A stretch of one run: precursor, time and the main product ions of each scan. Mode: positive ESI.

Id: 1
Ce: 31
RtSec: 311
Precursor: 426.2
productMz: [355.3,373.2,381.2,390.3,391.0]
RelativeIntensity: [19,100,8,5,13]

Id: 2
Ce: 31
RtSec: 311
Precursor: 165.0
productMz: [132.1,133.0]
RelativeIntensity: [10,100]

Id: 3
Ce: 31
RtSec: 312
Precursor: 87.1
productMz: [55.1,57.1,69.2]
RelativeIntensity: [100,10,68]

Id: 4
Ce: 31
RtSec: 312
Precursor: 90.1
productMz: [58.1,60.8,61.9,72.1,73.2]
RelativeIntensity: [4,11,59,100,4]

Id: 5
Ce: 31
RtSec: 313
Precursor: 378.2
productMz: [144.4,145.1,216.7,288.4,289.1,360.9]
RelativeIntensity: [5,23,17,5,30,100]

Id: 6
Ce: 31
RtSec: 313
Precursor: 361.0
productMz: [251.4,258.2,267.1,268.2,269.5,286.9,298.9,300.0,301.1,314.1,315.1,316.0,317.0,318.1,327.9,329.0,330.3,331.1,332.0,333.1,334.1,341.2,342.3,343.3,344.0,345.8,347.8,361.3]
RelativeIntensity: [16,26,28,27,17,16,23,31,16,20,36,17,30,40,28,69,47,51,38,33,31,18,60,40,29,27,32,100]

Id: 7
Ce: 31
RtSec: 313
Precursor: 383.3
productMz: [191.3,204.4,206.8,210.2,217.0,218.7,237.0,239.9,241.2,269.1,270.2,289.0,292.1,293.2,309.2,311.4,312.5,319.3,326.9,327.9,337.3,344.5,350.5,351.4,354.1,365.2,379.9,383.3]
RelativeIntensity: [7,9,12,8,8,6,13,8,6,7,7,23,32,9,9,75,9,13,33,7,34,6,10,7,14,73,5,100]

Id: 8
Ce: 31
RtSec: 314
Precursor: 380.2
productMz: [145.1,146.1,216.6,217.7,289.1,290.0,361.3,362.0,363.2]
RelativeIntensity: [12,8,8,8,12,24,16,100,5]

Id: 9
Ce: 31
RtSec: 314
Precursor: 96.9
productMz: [55.2,69.1,79.2,97.2]
RelativeIntensity: [40,100,35,10]

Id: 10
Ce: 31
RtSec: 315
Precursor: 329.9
productMz: [208.3,215.1,216.8,231.3,243.2,255.1,256.2,257.2,270.1,273.3,281.2,283.1,284.1,285.2,286.0,287.1,297.1,298.1,299.1,301.1,302.5,303.2,307.2,310.4,311.3,312.3,313.2,317.3]
RelativeIntensity: [20,15,16,26,19,18,28,21,18,30,18,78,28,54,27,92,45,37,47,49,47,25,15,25,100,23,30,20]

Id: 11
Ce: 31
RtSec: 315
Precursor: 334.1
productMz: [159.1,183.1,203.0,243.1,249.3,273.2,277.1,287.0,288.3,289.5,290.5,291.1,301.2,302.2,303.2,304.3,305.2,306.2,307.2,313.0,314.5,315.4,316.4,317.3,319.3,321.0,329.3,334.2]
RelativeIntensity: [18,17,17,18,19,27,22,69,60,27,17,23,100,16,66,38,51,26,28,18,27,71,44,21,21,16,26,29]

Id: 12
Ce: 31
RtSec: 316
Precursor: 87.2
productMz: [55.2,57.1,69.1]
RelativeIntensity: [100,8,80]

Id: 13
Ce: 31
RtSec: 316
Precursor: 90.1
productMz: [60.5,61.3,62.0,72.0]
RelativeIntensity: [7,13,56,100]

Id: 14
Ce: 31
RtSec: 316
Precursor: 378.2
productMz: [144.9,216.8,288.4,289.0,360.9]
RelativeIntensity: [25,15,6,30,100]

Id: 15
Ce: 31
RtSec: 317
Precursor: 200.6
productMz: [71.2,74.2,86.2,88.2,100.1,102.1,103.1,111.1,116.2,126.1,129.1,130.3,137.2,143.1,144.2,154.0,155.1,157.0,158.2,159.1,164.1,168.0,169.1,172.1,173.1,182.3,183.1,200.3]
RelativeIntensity: [4,12,5,56,5,45,4,7,18,4,6,10,4,43,7,100,10,6,7,9,11,21,34,5,8,29,45,20]

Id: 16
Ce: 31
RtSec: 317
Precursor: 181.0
productMz: [116.1,132.4,133.1,134.1,135.1,162.1,163.1]
RelativeIntensity: [6,5,61,100,21,5,6]

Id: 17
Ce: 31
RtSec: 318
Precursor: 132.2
productMz: [86.1]
RelativeIntensity: [100]

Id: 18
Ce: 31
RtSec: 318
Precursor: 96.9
productMz: [55.0,67.1,69.2,69.9,79.1,97.2]
RelativeIntensity: [100,6,88,7,39,11]

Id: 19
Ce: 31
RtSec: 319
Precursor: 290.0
productMz: [181.2,182.1,213.1,215.0,227.1,228.0,229.0,233.2,243.1,244.0,245.0,246.1,247.1,255.1,257.0,258.1,259.1,261.0,271.2,272.2,273.1,275.0,281.6]
RelativeIntensity: [6,5,6,9,8,15,10,4,11,8,7,4,6,4,27,11,5,7,29,36,100,4,4]

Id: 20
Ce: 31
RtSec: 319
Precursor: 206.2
productMz: [191.2]
RelativeIntensity: [100]

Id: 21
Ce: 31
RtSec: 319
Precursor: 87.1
productMz: [55.1,57.2,69.1]
RelativeIntensity: [100,6,57]

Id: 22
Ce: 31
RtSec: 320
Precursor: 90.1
productMz: [61.5,62.2,72.1,73.2]
RelativeIntensity: [55,27,100,10]

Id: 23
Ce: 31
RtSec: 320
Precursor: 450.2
productMz: [145.0,216.7,289.0,360.9,433.0]
RelativeIntensity: [21,14,34,9,100]

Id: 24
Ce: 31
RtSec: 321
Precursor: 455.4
productMz: [145.0,156.9,226.9,268.9,291.8,309.5,337.4,353.0,383.3,393.1,396.1,409.5,410.2,410.9,419.2,423.4,426.2,427.4,436.5,437.2,438.3,439.7,441.5,445.5,447.1,455.4]
RelativeIntensity: [5,10,12,7,7,10,10,6,21,6,11,6,6,4,7,15,4,5,23,100,5,7,7,20,11,38]

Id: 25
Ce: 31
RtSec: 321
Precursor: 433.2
productMz: [144.9,162.2,216.4,242.2,279.1,281.9,289.0,309.2,310.2,324.0,329.4,332.8,338.0,357.9,373.0,376.7,383.5,388.4,390.2,400.2,401.3,402.1,405.3,414.0,414.9,415.9,420.1,433.3]
RelativeIntensity: [100,16,28,31,24,16,45,18,21,17,18,20,17,21,40,18,26,26,35,20,54,45,40,26,45,39,15,32]

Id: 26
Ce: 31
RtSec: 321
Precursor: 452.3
productMz: [145.0,146.0,216.8,217.7,289.0,290.0,361.8,434.0,435.0]
RelativeIntensity: [9,4,4,4,11,19,6,100,5]

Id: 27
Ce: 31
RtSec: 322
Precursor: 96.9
productMz: [79.2,96.7]
RelativeIntensity: [100,94]

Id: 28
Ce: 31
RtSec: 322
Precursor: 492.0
productMz: [145.2,155.0,243.2,261.2,279.2,287.3,344.5,350.4,357.3,381.3,419.3,426.8,429.9,431.3,433.2,434.5,444.7,446.5,458.9,461.1,465.3,473.6,474.4,475.3,476.3,477.6,482.5,483.5]
RelativeIntensity: [12,10,11,11,14,12,11,12,12,65,17,17,21,23,22,10,13,13,43,16,11,100,62,27,14,14,43,17]

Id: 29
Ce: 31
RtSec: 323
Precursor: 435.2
productMz: [197.0,263.3,275.1,300.3,305.4,308.9,325.2,344.8,349.2,357.8,360.2,363.2,370.7,375.1,376.6,377.3,378.3,391.6,392.6,402.4,403.4,404.4,405.5,417.5,418.5,419.2,420.3,435.1]
RelativeIntensity: [65,19,18,18,21,39,28,21,21,17,30,18,21,19,22,28,21,47,31,64,100,26,49,86,19,23,41,57]

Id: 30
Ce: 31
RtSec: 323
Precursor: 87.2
productMz: [55.1,57.2,69.1]
RelativeIntensity: [100,10,78]

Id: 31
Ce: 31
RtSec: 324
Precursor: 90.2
productMz: [61.1,62.0,72.0,73.1,90.2]
RelativeIntensity: [16,81,100,4,6]

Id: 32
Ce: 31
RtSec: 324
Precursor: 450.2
productMz: [144.5,145.1,216.7,288.3,289.0,361.1,432.3,433.0]
RelativeIntensity: [5,18,13,7,36,7,11,100]

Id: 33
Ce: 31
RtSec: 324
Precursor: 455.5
productMz: [313.3,318.1,422.2,423.2,436.6,437.2,438.2]
RelativeIntensity: [7,7,6,11,34,100,18]

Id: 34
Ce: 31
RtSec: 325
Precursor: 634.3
productMz: [601.4,615.6,617.1]
RelativeIntensity: [6,5,100]

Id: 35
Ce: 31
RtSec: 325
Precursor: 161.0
productMz: [117.0,128.1,129.0,143.1]
RelativeIntensity: [9,9,100,8]

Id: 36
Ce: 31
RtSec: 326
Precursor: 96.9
productMz: [55.1,69.2,79.2,97.0]
RelativeIntensity: [100,86,16,58]

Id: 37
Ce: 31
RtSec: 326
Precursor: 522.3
productMz: [216.7,288.3,289.1,360.4,361.0,433.1,504.4,505.0]
RelativeIntensity: [13,6,43,4,11,10,9,100]

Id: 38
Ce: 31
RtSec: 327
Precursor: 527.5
productMz: [243.2,254.6,275.1,276.2,285.5,289.5,290.9,292.2,327.3,345.2,357.7,363.7,403.0,426.6,437.3,456.5,458.7,463.0,465.5,473.5,481.1,486.2,495.0,509.1,510.1,517.9,527.4]
RelativeIntensity: [8,6,8,10,6,12,13,6,19,5,5,4,5,6,7,10,6,5,8,4,33,11,6,100,10,11,22]

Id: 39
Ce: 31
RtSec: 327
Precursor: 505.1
productMz: [273.0,277.3,359.3,361.3,371.1,386.3,408.4,441.3,443.2,445.2,446.3,455.5,458.0,459.5,461.1,462.2,472.2,473.1,475.2,476.1,476.9,477.5,485.5,486.3,487.4,488.5,489.4,491.3]
RelativeIntensity: [63,29,31,50,44,30,39,55,29,65,67,40,42,39,48,30,83,76,28,50,27,69,73,64,100,34,56,36]

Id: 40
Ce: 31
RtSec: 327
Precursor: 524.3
productMz: [216.8,217.9,288.9,289.9,360.9,361.9,433.9,505.4,506.1,507.1]
RelativeIntensity: [8,4,23,26,5,10,10,22,100,6]

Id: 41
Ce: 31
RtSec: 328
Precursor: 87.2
productMz: [55.1,57.1,69.2]
RelativeIntensity: [100,11,52]

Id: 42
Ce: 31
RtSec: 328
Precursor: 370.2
productMz: [135.2,147.2,149.2,161.2,175.2,201.2,203.3,205.1,215.2,219.2,229.3,233.3,243.3,244.2,247.4,257.2,259.3,260.3,261.2,273.4,287.4,299.5,313.3,327.2,337.2,339.0,340.1,352.5]
RelativeIntensity: [62,47,30,58,41,35,46,22,49,20,52,32,100,20,31,36,90,22,26,33,60,24,52,31,40,21,27,42]

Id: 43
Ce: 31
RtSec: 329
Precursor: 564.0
productMz: [237.4,250.9,287.2,307.3,320.8,351.8,407.1,410.2,422.1,424.2,425.3,482.3,489.7,501.2,503.1,503.8,505.2,518.1,522.9,530.4,531.4,532.6,544.4,545.4,546.4,547.2,554.4,562.4]
RelativeIntensity: [8,12,11,9,8,12,12,13,13,9,10,18,11,14,10,12,8,11,9,24,28,10,21,26,21,28,9,100]

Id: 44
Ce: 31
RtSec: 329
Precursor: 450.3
productMz: [216.3,235.3,289.1,305.4,307.9,333.3,337.1,345.5,347.2,351.0,361.2,373.4,379.0,388.0,389.3,390.4,393.4,403.3,404.5,417.3,418.3,419.1,420.0,421.3,422.3,431.3,432.4,433.2]
RelativeIntensity: [13,15,16,18,19,15,14,16,20,15,84,13,26,16,15,14,15,35,14,100,24,24,14,24,21,75,40,31]

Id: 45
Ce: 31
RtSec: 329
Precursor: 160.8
productMz: [115.1,117.1,128.0,129.0,133.2,142.0,143.0]
RelativeIntensity: [4,8,17,100,5,6,19]

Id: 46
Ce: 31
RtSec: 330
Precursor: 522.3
productMz: [184.1,216.7,288.9,360.9,433.0,505.0]
RelativeIntensity: [22,12,45,11,9,100]

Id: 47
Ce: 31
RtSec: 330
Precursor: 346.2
productMz: [311.2,313.0,329.1]
RelativeIntensity: [23,5,100]

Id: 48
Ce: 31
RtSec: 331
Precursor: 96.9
productMz: [55.2,69.2,79.2]
RelativeIntensity: [51,100,24]

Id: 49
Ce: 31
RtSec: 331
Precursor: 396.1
productMz: [153.1,264.7,267.1,269.2,287.3,291.3,307.3,309.2,312.3,319.3,321.3,323.2,334.6,335.4,336.3,339.4,351.3,352.2,363.2,364.1,365.2,367.2,368.9,377.2,378.2,379.4,381.6,394.3]
RelativeIntensity: [100,62,11,12,13,10,13,19,14,15,28,21,11,11,21,15,31,9,68,31,21,10,10,53,41,28,10,10]

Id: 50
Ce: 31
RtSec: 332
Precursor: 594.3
productMz: [216.1,216.9,288.9,360.4,361.0,432.9,504.3,505.1,576.5,577.1]
RelativeIntensity: [4,12,79,7,19,25,5,14,26,100]

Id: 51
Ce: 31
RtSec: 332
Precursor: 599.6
productMz: [180.4,246.6,262.2,273.7,288.9,290.8,315.3,317.6,362.4,363.9,389.3,423.3,436.0,444.6,465.5,533.8,535.2,548.7,549.5,563.1,567.5,579.2,580.9,581.6,582.4,587.6,597.9,599.5]
RelativeIntensity: [6,9,7,6,7,6,10,14,11,12,12,6,9,7,10,6,9,24,12,10,14,7,100,28,40,22,13,36]

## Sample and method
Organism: Rattus norvegicus
Instrument: Thermo Q Exactive Orbitrap
Material: brain tissue
Method: positive mode, reversed phase C18-PFP
Run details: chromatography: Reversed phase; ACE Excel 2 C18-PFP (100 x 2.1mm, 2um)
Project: Cocaine administration and withdrawal
